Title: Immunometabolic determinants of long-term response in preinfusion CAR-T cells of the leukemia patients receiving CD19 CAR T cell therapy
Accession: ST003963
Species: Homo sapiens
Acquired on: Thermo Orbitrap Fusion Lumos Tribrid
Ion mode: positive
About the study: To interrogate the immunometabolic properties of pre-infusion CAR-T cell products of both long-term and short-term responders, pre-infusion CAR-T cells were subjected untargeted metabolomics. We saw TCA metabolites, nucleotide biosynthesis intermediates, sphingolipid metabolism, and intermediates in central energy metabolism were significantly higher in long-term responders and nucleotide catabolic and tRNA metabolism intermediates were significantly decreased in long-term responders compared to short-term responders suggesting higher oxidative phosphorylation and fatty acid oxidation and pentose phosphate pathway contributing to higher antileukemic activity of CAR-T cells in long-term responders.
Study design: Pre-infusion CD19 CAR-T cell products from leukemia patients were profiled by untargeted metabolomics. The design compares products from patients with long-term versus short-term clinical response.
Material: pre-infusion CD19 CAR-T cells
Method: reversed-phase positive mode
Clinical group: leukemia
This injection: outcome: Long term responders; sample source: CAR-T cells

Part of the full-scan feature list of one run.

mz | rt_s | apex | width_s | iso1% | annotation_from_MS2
1382.7353 | 55 | 4.7e6 | 3 | - |
1152.7680 | 55 | 4.6e6 | 3 | - |
1186.7618 | 55 | 4.3e6 | 3 | - |
635.3782 | 55 | 4.2e6 | 3 | - |
1111.2892 | 55 | 4.2e6 | 3 | 86 |
1118.7740 | 55 | 4.2e6 | 3 | - |
1220.7559 | 55 | 4.1e6 | 3 | - |
1020.1382 | 55 | 4.0e6 | 2 | - |
1145.2830 | 55 | 3.9e6 | 3 | - |
1416.7282 | 55 | 3.7e6 | 2 | - |
1070.7872 | 55 | 3.7e6 | 2 | - |
1247.2641 | 55 | 3.6e6 | 2 | - |
1179.2758 | 55 | 3.4e6 | 3 | 82 |
1254.7490 | 55 | 3.2e6 | 3 | - |
915.3147 | 55 | 3.1e6 | 3 | - |
1088.1243 | 55 | 3.1e6 | 2 | - |
1126.7615 | 55 | 3.0e6 | 3 | - |
1288.7426 | 55 | 3.0e6 | 3 | - |
1048.1247 | 55 | 3.0e6 | 2 | - |
1093.4496 | 55 | 2.9e6 | 3 | - |
888.8061 | 55 | 2.9e6 | 2 | - |
997.4751 | 55 | 2.8e6 | 3 | - |
952.1511 | 55 | 2.8e6 | 3 | - |
1213.2698 | 55 | 2.7e6 | 3 | - |
983.3021 | 55 | 2.7e6 | 2 | - |
1194.7485 | 55 | 2.7e6 | 2 | - |
1025.4628 | 55 | 2.7e6 | 2 | - |
1252.0867 | 55 | 2.6e6 | 2 | - |
1281.2571 | 55 | 2.6e6 | 3 | - |
1206.7616 | 55 | 2.6e6 | 2 | - |
1051.2894 | 55 | 2.5e6 | 3 | - |
1315.2505 | 55 | 2.5e6 | 2 | - |
1133.4503 | 55 | 2.4e6 | 3 | - |
1017.2955 | 55 | 2.3e6 | 3 | 67 |
1002.7999 | 55 | 2.3e6 | 2 | - |
1349.2442 | 55 | 2.2e6 | 2 | - |
1356.7300 | 55 | 2.1e6 | 3 | - |
1201.4367 | 55 | 2.1e6 | 2 | - |
1166.7600 | 55 | 2.1e6 | 2 | - |
1156.1121 | 55 | 2.0e6 | 2 | - |
1133.7836 | 55 | 2.0e6 | 3 | - |
1065.7973 | 55 | 1.9e6 | 4 | - |
1161.4370 | 55 | 1.9e6 | 3 | - |
1424.7165 | 55 | 1.9e6 | 3 | - |
929.4887 | 55 | 1.8e6 | 2 | - |
1269.4237 | 55 | 1.8e6 | 2 | - |
1320.0739 | 55 | 1.7e6 | 2 | - |
1085.2822 | 55 | 1.7e6 | 3 | - |
1139.1084 | 55 | 1.6e6 | 2 | - |
430.9139 | 55 | 1.2e8 | 4 | 8 |
702.8639 | 55 | 1.1e8 | 4 | 11 |
770.8511 | 55 | 9.6e7 | 4 | 12 |
838.8383 | 55 | 9.5e7 | 4 | 14 |
634.8764 | 55 | 8.6e7 | 4 | 10 |
566.8889 | 55 | 8.2e7 | 4 | 9 |
498.9016 | 55 | 7.3e7 | 4 | 8 |
362.9265 | 55 | 7.1e7 | 4 | 5 |
668.8703 | 55 | 2.6e7 | 3 | 11 |
294.9391 | 55 | 1.7e7 | 5 | - |
600.8829 | 55 | 1.7e7 | 4 | 10 |
446.8879 | 55 | 1.6e7 | 4 | 8 |
744.8454 | 55 | 1.5e7 | 3 | - |
718.8379 | 55 | 1.3e7 | 3 | - |
710.8508 | 55 | 1.3e7 | 3 | 19 |
854.8125 | 55 | 1.2e7 | 3 | 13 |
786.8252 | 55 | 1.1e7 | 4 | 18 |
650.8505 | 55 | 1.0e7 | 4 | 12 |
642.8635 | 55 | 1.0e7 | 3 | - |
514.8753 | 55 | 1.0e7 | 4 | - |
582.8630 | 55 | 9.0e6 | 4 | 10 |
608.8718 | 55 | 7.7e6 | 3 | 15 |
990.7870 | 55 | 7.0e6 | 3 | 18 |
1050.7870 | 55 | 7.0e6 | 3 | - |
703.3655 | 55 | 6.8e6 | 3 | - |
941.3210 | 55 | 6.8e6 | 3 | - |
1058.7747 | 55 | 4.5e6 | 3 | - |
745.3466 | 55 | 3.8e6 | 3 | - |
752.8317 | 55 | 3.6e6 | 3 | - |
847.3269 | 55 | 3.6e6 | 2 | - |
677.3588 | 55 | 3.4e6 | 3 | 68 |
881.3213 | 55 | 3.4e6 | 3 | 62 |
949.3080 | 55 | 3.4e6 | 2 | 58 |
779.3402 | 55 | 3.3e6 | 3 | 64 |
711.3528 | 55 | 3.2e6 | 3 | 75 |
1322.7352 | 55 | 3.1e6 | 2 | - |
813.3340 | 55 | 2.9e6 | 3 | 85 |
820.8192 | 55 | 2.9e6 | 3 | - |
684.8443 | 55 | 2.7e6 | 3 | - |
956.7936 | 55 | 2.5e6 | 2 | 49 |
574.8760 | 55 | 2.3e6 | 3 | - |
1119.2759 | 55 | 2.2e6 | 2 | - |
174.9380 | 55 | 2.1e6 | 4 | - |
1076.1125 | 55 | 1.8e6 | 2 | - |
1024.7814 | 55 | 1.8e6 | 3 | - |
1255.2512 | 55 | 1.6e6 | 3 | - |
226.9516 | 56 | 2.3e8 | 5 | 3 |
158.9640 | 56 | 3.7e7 | 5 | - |
378.9004 | 56 | 1.0e7 | 4 | - |
310.9131 | 56 | 3.7e6 | 4 | - |
178.2857 | 56 | 3.4e6 | 3 | - |
244.9236 | 56 | 2.1e6 | 3 | - |
901.8120 | 56 | 1.9e6 | 3 | - |
242.9255 | 56 | 2.3e7 | 4 | - |
594.8368 | 56 | 2.0e7 | 2 | - |
730.8116 | 56 | 2.0e7 | 2 | - |
662.8243 | 56 | 2.0e7 | 2 | - |
322.8869 | 56 | 1.8e7 | 2 | - |
798.7988 | 56 | 1.8e7 | 2 | - |
760.8223 | 56 | 1.7e7 | 2 | - |
526.8494 | 56 | 1.6e7 | 2 | - |
828.8099 | 56 | 1.4e7 | 2 | - |
436.8798 | 56 | 1.4e7 | 2 | - |
300.9050 | 56 | 1.3e7 | 3 | - |
504.8676 | 56 | 1.3e7 | 2 | - |
232.9175 | 56 | 1.2e7 | 3 | - |
254.8994 | 56 | 1.1e7 | 3 | - |
896.7970 | 56 | 1.0e7 | 2 | - |
458.8619 | 56 | 9.9e6 | 2 | - |
390.8744 | 56 | 7.7e6 | 2 | - |
368.8923 | 56 | 7.5e6 | 2 | - |
572.8550 | 56 | 6.0e6 | 2 | - |
697.8501 | 56 | 5.0e6 | 2 | - |
663.8562 | 56 | 4.2e6 | 2 | - |
629.8619 | 56 | 4.2e6 | 2 | - |
765.8376 | 56 | 3.9e6 | 2 | - |
833.8245 | 56 | 2.4e6 | 2 | - |
467.1021 | 56 | 1.9e6 | 7 | - |
283.0699 | 57 | 2.9e7 | 3 | 8 |
420.8852 | 57 | 2.6e7 | 2 | - |
692.8349 | 57 | 2.1e7 | 2 | - |
624.8474 | 57 | 2.0e7 | 2 | - |
488.8726 | 57 | 1.9e7 | 2 | - |
556.8600 | 57 | 1.8e7 | 2 | - |
352.8977 | 57 | 1.6e7 | 2 | - |
299.0440 | 57 | 4.4e6 | 2 | - |
277.0619 | 57 | 3.9e6 | 2 | - |
186.9120 | 57 | 3.9e6 | 2 | - |
395.0807 | 57 | 3.6e6 | 7 | 25 |
216.9227 | 57 | 4.3e7 | 3 | - |
261.0880 | 57 | 3.9e7 | 3 | 8 | C8H18N2NaO4S+
218.9197 | 57 | 1.2e7 | 3 | - |
244.8706 | 57 | 5.2e6 | 2 | - |
480.8409 | 57 | 5.2e6 | 3 | - |
175.1189 | 57 | 3.2e6 | 2 | - |
207.9722 | 57 | 2.6e6 | 3 | - |
702.7222 | 57 | 1.7e6 | 3 | - |
219.0265 | 57 | 1.6e6 | 2 | - |
246.8677 | 57 | 1.6e6 | 2 | - |
164.9299 | 58 | 5.0e7 | 4 | - |
239.1061 | 58 | 2.3e7 | 2 | 8 | 4-(2-Hydroxyethyl)-1-piperazineethanesulfonic acid, C8H18N2O4S [M+H]+
203.0525 | 58 | 1.8e7 | 3 | - |
222.8887 | 58 | 1.1e7 | 3 | - |
206.8938 | 58 | 6.2e6 | 2 | - |
180.9040 | 58 | 6.2e6 | 4 | - |
302.8292 | 58 | 4.3e6 | 2 | - |
208.8909 | 58 | 4.3e6 | 2 | - |
422.7880 | 58 | 3.2e6 | 2 | - |
304.8263 | 58 | 3.0e6 | 2 | - |
224.8858 | 58 | 3.0e6 | 3 | - |
169.9857 | 58 | 2.6e6 | 2 | - |
403.0286 | 58 | 2.3e6 | 2 | - |
341.0286 | 58 | 2.1e6 | 2 | - |
364.8294 | 58 | 2.0e6 | 3 | - |
424.7851 | 58 | 1.9e6 | 2 | - |
164.0083 | 58 | 1.9e6 | 2 | - |
185.9903 | 58 | 1.6e6 | 2 | - |
142.9481 | 59 | 2.0e7 | 5 | - |
256.8208 | 59 | 9.1e6 | 2 | - |
280.8472 | 59 | 8.8e6 | 2 | - |
254.8238 | 59 | 6.7e6 | 2 | - |
282.8443 | 59 | 6.1e6 | 2 | - |
342.8475 | 59 | 4.4e6 | 3 | - |
258.8178 | 59 | 4.1e6 | 2 | - |
284.8888 | 59 | 3.9e6 | 4 | - |
238.8627 | 59 | 1.8e6 | 2 | - |
184.0734 | 59 | 7.6e6 | 3 | - | C5H15NO4P+
320.8656 | 59 | 2.5e6 | 2 | - |
262.9069 | 60 | 8.0e6 | 5 | - |
404.8477 | 60 | 2.4e6 | 3 | - |
124.0523 | 60 | 1.8e6 | 3 | - |
131.1178 | 60 | 1.7e6 | 5 | - |
104.1070 | 60 | 6.2e6 | 4 | - | C5H14NO+
382.8657 | 60 | 6.0e6 | 5 | - |
502.8248 | 61 | 2.8e6 | 3 | - |
622.7834 | 61 | 2.5e6 | 3 | - |
742.7422 | 61 | 1.6e6 | 3 | - |
205.0682 | 61 | 7.5e6 | 4 | 6 |
148.0605 | 61 | 6.3e6 | 4 | 5 |
130.0498 | 61 | 2.7e6 | 5 | - |
403.0823 | 62 | 6.2e6 | 4 | 14 |
258.1101 | 62 | 5.1e6 | 5 | 9 | C8H21NO6P+
523.0412 | 62 | 3.8e6 | 4 | 13 |
501.0593 | 62 | 3.6e6 | 4 | 16 |
162.1124 | 62 | 3.0e6 | 3 | 7 | C7H16NO3+
642.9999 | 62 | 2.2e6 | 4 | 17 |
381.1003 | 63 | 5.5e7 | 4 | 14 | Lactobionic acid, C12H22O12 [M+Na]+
118.0862 | 63 | 6.8e6 | 5 | 4 |
397.0742 | 63 | 2.8e6 | 4 | 12 |
359.1185 | 63 | 1.6e6 | 4 | 15 |
123.0553 | 65 | 1.8e6 | 8 | - |
